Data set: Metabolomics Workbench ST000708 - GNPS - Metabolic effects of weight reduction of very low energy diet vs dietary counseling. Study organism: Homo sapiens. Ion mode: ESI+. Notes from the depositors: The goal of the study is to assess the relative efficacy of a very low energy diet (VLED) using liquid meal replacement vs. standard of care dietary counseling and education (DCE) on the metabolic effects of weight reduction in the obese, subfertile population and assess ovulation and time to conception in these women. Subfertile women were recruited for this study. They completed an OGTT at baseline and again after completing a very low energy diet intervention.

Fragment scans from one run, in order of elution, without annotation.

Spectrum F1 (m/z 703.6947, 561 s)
• 59.0656[18]
• 343.2625[34]
• 344.2436[15]
• 344.2619[15]
• 626.5872[7]
• 703.7006[999]

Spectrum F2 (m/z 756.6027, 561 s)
• 337.2421[218]
• 397.2877[14]
• 416.3060[30]
• 636.5347[18]
• 696.5829[341]
• 756.6067[999]

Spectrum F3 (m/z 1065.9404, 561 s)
• 149.0206[295]
• 149.0264[54]
• 149.0411[54]
• 167.0344[142]
• 360.3455[167]
• 371.1205[169]
• 391.2727[565]
• 391.2925[999]
• 640.6121[944]
• 640.6436[250]
• 675.6423[157]
• 675.6612[271]
• 675.6753[200]
• 681.6277[172]
• 1047.7034[142]

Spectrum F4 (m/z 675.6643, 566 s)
• 360.3523[154]
• 640.6251[999]
• 675.6683[108]

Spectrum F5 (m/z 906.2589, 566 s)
• 207.0312[12]
• 221.0845[33]
• 266.9999[10]
• 281.0507[42]
• 295.1019[12]
• 341.0181[53]
• 355.0703[119]
• 400.9845[7]
• 415.0368[11]
• 429.0884[182]
• 503.1060[15]
• 889.2344[17]
• 906.2572[999]

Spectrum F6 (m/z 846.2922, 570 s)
• 147.0653[20]
• 207.0323[48]
• 221.0838[155]
• 281.0508[57]
• 295.1030[149]
• 355.0669[17]
• 369.1206[134]
• 429.0863[7]
• 443.1394[25]
• 517.1636[13]
• 591.1653[18]
• 744.6119[7]
• 786.4322[8]
• 829.2185[7]
• 829.2744[39]
• 829.6853[8]
• 846.2927[999]

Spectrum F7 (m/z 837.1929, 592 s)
• 531.7346[132]
• 532.7413[999]
• 533.7498[737]
• 534.7676[61]
• 611.8828[110]
• 612.8859[606]
• 612.9288[68]
• 613.8925[221]
• 614.9104[92]
• 777.2939[53]

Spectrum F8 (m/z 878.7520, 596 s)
• 207.0327[41]
• 221.0884[34]
• 223.0638[88]
• 266.9979[101]
• 268.0052[35]
• 281.0512[215]
• 297.0806[62]
• 341.0171[188]
• 342.0200[47]
• 355.0705[593]
• 356.0688[149]
• 371.1003[461]
• 372.1012[106]
• 429.0891[269]
• 430.0858[83]
• 445.1183[218]
• 446.1084[36]
• 503.1097[81]
• 504.1151[31]
• 818.5532[29]
• 878.7496[999]

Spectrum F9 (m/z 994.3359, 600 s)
• 147.0640[9]
• 207.0318[34]
• 221.0838[117]
• 281.0539[44]
• 295.1051[104]
• 355.0683[15]
• 369.1214[112]
• 443.1406[17]
• 517.1589[6]
• 591.1707[6]
• 977.3117[16]
• 994.3292[999]

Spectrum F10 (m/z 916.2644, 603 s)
• 207.0331[40]
• 223.0660[68]
• 266.9978[78]
• 281.0514[222]
• 282.0533[73]
• 297.0839[65]
• 341.0193[177]
• 342.0180[43]
• 355.0698[545]
• 356.0720[151]
• 357.0671[66]
• 371.1002[447]
• 372.1022[129]
• 373.0997[77]
• 429.0897[233]
• 430.0892[88]
• 431.0850[41]
• 445.1198[205]
• 446.1215[69]
• 447.1219[46]
• 503.1081[36]
• 916.2643[999]

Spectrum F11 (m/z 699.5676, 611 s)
• 429.2471[24]
• 579.5311[420]
• 601.5165[507]
• 697.3166[27]
• 699.5649[999]

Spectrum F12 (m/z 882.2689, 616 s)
• 576.8110[21]
• 577.8093[159]
• 578.8152[178]
• 579.8229[138]
• 580.8288[72]
• 581.8342[34]
• 608.8664[10]
• 609.8632[85]
• 610.8678[91]
• 611.8784[64]
• 612.8860[40]
• 613.8995[9]
• 882.2714[999]

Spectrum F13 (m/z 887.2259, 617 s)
• 581.8339[509]
• 582.8380[999]
• 583.8388[70]
• 613.8929[232]
• 614.8941[500]
• 615.9002[55]

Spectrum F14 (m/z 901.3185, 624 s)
• 595.8459[22]
• 596.8552[322]
• 597.8622[189]
• 612.8849[174]
• 613.8900[94]
• 901.3137[999]

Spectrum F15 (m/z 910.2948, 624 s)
• 604.8278[16]
• 605.8325[141]
• 606.8445[153]
• 607.8503[126]
• 608.8577[98]
• 609.8670[121]
• 610.8694[102]
• 611.8807[48]
• 612.8707[14]
• 612.8901[26]
• 817.4980[14]
• 831.5243[11]
• 831.5645[9]
• 847.5687[9]
• 863.5648[10]
• 893.6117[8]
• 910.3001[999]

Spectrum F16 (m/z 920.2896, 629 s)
• 613.8909[405]
• 614.8942[878]
• 615.8973[999]
• 616.9000[67]

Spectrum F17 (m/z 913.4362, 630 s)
• 607.8531[88]
• 608.8592[858]
• 609.8668[999]
• 610.8716[844]
• 611.8784[587]
• 612.8848[356]
• 613.8905[161]

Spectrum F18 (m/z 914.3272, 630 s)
• 608.8585[38]
• 609.8657[373]
• 610.8721[420]
• 611.8783[331]
• 612.8848[181]
• 613.8888[77]
• 914.3248[999]

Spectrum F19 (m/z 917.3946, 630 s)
• 611.8799[162]
• 612.8843[999]
• 613.8910[731]
• 614.8945[104]

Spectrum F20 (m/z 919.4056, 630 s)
• 612.8847[78]
• 613.8922[669]
• 614.8954[999]
• 615.8997[105]

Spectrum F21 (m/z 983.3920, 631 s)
• 88.1119[120]
• 282.0444[18]
• 355.0721[30]
• 504.0982[8]
• 923.1395[42]
• 923.2916[16]
• 923.3096[58]
• 923.3339[53]
• 924.3342[106]
• 980.1406[22]
• 983.3990[999]

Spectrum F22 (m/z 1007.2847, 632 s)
• 922.3055[740]
• 923.2596[31]
• 925.2954[31]
• 925.3303[164]
• 963.2827[73]
• 963.3104[83]
• 1007.2768[999]

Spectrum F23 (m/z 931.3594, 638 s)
• 610.8724[83]
• 611.8785[93]
• 612.8810[61]
• 613.8935[25]
• 625.8926[16]
• 626.8986[195]
• 627.9059[193]
• 628.9162[108]
• 629.9189[45]
• 931.3594[999]

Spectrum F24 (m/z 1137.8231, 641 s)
• 207.0301[19]
• 221.0846[27]
• 266.9967[47]
• 281.0496[91]
• 297.0841[29]
• 341.0195[108]
• 342.0107[27]
• 355.0688[339]
• 356.0708[65]
• 371.1010[335]
• 372.0973[75]
• 415.0374[31]
• 429.0875[181]
• 430.0899[57]
• 445.1183[191]
• 446.1151[63]
• 503.1082[67]
• 504.1016[24]
• 519.1369[30]
• 577.1296[23]
• 1060.8010[20]
• 1137.8214[999]

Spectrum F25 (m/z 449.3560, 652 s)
• 59.0636[999]
• 286.2424[74]
• 366.2771[42]
• 414.2682[89]

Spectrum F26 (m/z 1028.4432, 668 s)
• 633.9246[36]
• 634.9354[473]
• 635.9412[766]
• 636.9462[55]
• 760.0199[55]
• 761.0190[112]
• 1028.4344[999]

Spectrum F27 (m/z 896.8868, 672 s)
• 579.5333[120]
• 580.5389[429]
• 581.5389[421]
• 607.5664[237]
• 608.5681[880]
• 609.5712[999]

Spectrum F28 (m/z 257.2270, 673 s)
• 89.0331[127]
• 91.0528[36]
• 98.9746[109]
• 102.0942[75]
• 131.0819[374]
• 131.0951[65]
• 133.1010[37]
• 147.1146[64]
• 155.9733[74]
• 161.1205[56]
• 173.1283[840]
• 196.9525[65]
• 197.0452[45]
• 197.0769[36]
• 201.1668[69]
• 215.1018[37]
• 215.1422[168]
• 239.1903[49]
• 240.1397[147]
• 257.2251[999]

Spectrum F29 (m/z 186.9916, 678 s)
• 85.9468[59]
• 104.9930[999]
• 127.9564[350]
• 169.9660[471]
• 186.9951[650]

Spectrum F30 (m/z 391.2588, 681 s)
• 149.0233[999]
• 167.0336[118]
• 279.1586[66]

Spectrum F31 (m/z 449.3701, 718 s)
• 59.0629[999]

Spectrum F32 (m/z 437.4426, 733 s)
• 88.1132[999]
• 149.0231[205]
• 150.0258[76]
• 256.9633[184]
• 317.0524[47]
• 350.3410[157]
• 377.1416[51]
• 377.1869[94]
• 377.2010[51]
• 377.2082[51]
• 377.2424[172]
• 384.3315[52]
• 392.2924[96]
• 420.3163[54]
• 420.3283[100]
• 437.4465[776]

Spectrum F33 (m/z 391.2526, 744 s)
• 149.0236[999]
• 167.0341[121]
• 279.1585[72]

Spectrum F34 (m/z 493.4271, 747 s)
• 102.1285[999]
• 103.1316[274]
• 364.1740[59]
• 420.2359[53]
• 476.3019[90]

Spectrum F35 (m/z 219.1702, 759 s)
• 54.9885[65]
• 98.9764[999]
• 158.9967[145]
• 159.0327[328]
• 219.1739[117]

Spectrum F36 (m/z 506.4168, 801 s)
• 88.1130[312]
• 102.1284[47]
• 116.1431[999]
• 506.4234[568]

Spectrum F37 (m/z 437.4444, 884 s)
• 88.1135[999]
• 149.0215[281]
• 150.0299[54]
• 256.9651[227]
• 350.3427[224]
• 377.1974[422]
• 377.2440[224]
• 392.2896[158]
• 402.3438[53]
• 420.3079[164]
• 420.3318[145]
• 437.4505[547]

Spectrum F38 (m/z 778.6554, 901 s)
• 193.0160[48]
• 221.0479[199]
• 461.2930[56]
• 473.3272[297]
• 725.6107[110]
• 743.6169[999]
• 761.6298[97]
• 778.6561[774]

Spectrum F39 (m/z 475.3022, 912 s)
• 251.0469[465]
• 256.9684[129]
• 295.1915[277]
• 305.0359[141]
• 307.1083[303]
• 355.0086[87]
• 363.1729[999]
• 387.0437[68]
• 414.9584[329]
• 415.0079[94]
• 415.1413[423]
• 415.2725[141]
• 419.2352[566]

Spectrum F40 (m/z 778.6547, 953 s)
• 193.0160[40]
• 221.0482[184]
• 461.2904[72]
• 473.3291[308]
• 725.6080[97]
• 743.6199[999]
• 760.6420[42]
• 761.6379[62]
• 778.6570[756]

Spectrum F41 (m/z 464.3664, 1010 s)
• 74.0984[789]
• 88.1128[97]
• 149.0216[64]
• 207.0369[52]
• 341.0154[108]
• 343.0158[240]
• 429.0890[130]
• 431.0836[202]
• 447.1140[437]
• 447.3457[51]
• 464.3701[999]

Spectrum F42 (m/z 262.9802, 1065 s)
• 82.9987[150]
• 101.0094[149]
• 101.9508[93]
• 104.9928[458]
• 142.9754[39]
• 143.0187[93]
• 143.0555[236]
• 162.0074[45]
• 180.9768[65]
• 203.0308[30]
• 203.0765[110]
• 203.1125[166]
• 262.9813[999]

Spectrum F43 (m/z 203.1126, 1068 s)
• 82.9990[999]
• 101.0089[727]
• 101.9514[119]
• 102.0931[110]
• 120.9418[45]
• 143.0185[186]
• 143.0547[858]
• 161.9676[82]
• 203.1130[360]

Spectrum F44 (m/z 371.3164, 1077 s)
• 55.0579[109]
• 59.0620[402]
• 59.0700[64]
• 100.1153[63]
• 101.0572[295]
• 111.0463[441]
• 121.1036[46]
• 129.0545[999]
• 147.0636[330]
• 241.1780[293]
• 259.1906[438]
• 266.9869[68]
• 266.9970[103]
• 267.0143[68]
• 304.9467[146]
• 310.9081[148]
• 311.1719[148]
• 329.1501[304]
• 354.1939[355]
• 355.0716[473]

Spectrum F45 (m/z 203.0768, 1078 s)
• 60.0464[48]
• 82.9991[999]
• 101.0102[502]
• 101.9518[62]
• 102.0942[107]
• 143.0179[78]
• 143.0538[636]
• 203.0800[80]

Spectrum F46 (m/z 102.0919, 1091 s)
• 60.0476[999]
• 60.0839[79]
• 102.0931[699]

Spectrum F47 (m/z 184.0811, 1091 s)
• 83.0004[999]
• 101.0078[187]
• 124.0233[315]
• 124.0468[81]
• 142.0312[116]
• 142.0960[87]
• 142.1103[145]
• 143.0544[320]

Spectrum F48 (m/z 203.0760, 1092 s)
• 82.9992[999]
• 101.0095[598]
• 101.9506[80]
• 111.0045[50]
• 143.0188[94]
• 143.0555[683]
• 203.0744[143]

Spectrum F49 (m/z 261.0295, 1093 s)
• 54.9885[45]
• 82.9986[56]
• 98.9766[999]
• 99.9799[181]
• 102.9697[44]
• 116.9140[63]
• 140.0004[213]
• 140.9584[116]
• 140.9961[46]
• 141.0080[61]
• 141.0410[157]
• 158.9318[74]
• 158.9984[137]
• 159.0322[139]
• 159.9989[145]
• 160.0365[268]
• 200.9710[243]
• 200.9937[47]
• 201.0361[49]
• 201.0640[130]
• 220.1196[58]

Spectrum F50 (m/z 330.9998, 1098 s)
• 80.9759[76]
• 91.0549[120]
• 92.0579[114]
• 98.9847[999]
• 149.0213[146]
• 149.0295[146]
• 150.0249[296]
• 174.9908[112]
• 176.9887[422]
• 186.8873[120]
• 205.0946[162]
• 206.0883[126]
• 212.8887[165]
• 228.9077[66]
• 252.9965[414]
• 254.9970[321]
• 270.9475[83]
• 270.9763[145]
• 286.9951[85]
• 314.1407[139]
• 314.1671[89]
• 331.0045[988]

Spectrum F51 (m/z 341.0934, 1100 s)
• 132.9328[65]
• 152.0629[150]
• 158.9097[55]
• 165.0679[64]
• 174.9703[58]
• 192.9737[61]
• 210.8726[63]
• 215.0197[64]
• 220.9455[134]
• 229.0356[52]
• 236.9375[238]
• 249.1902[39]
• 254.9019[40]
• 254.9437[70]
• 258.9615[133]
• 280.9344[57]
• 296.8824[94]
• 296.9007[54]
• 296.9597[124]
• 296.9907[56]
• 324.2183[45]
• 341.0925[999]

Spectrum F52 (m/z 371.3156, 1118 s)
• 59.0634[169]
• 73.0473[45]
• 83.0480[64]
• 101.0630[115]
• 111.0442[222]
• 129.0548[709]
• 147.0672[149]
• 241.1713[82]
• 259.1839[226]
• 267.0026[345]
• 311.1313[31]
• 354.2132[33]
• 354.3726[33]
• 355.0731[132]
• 371.3204[999]
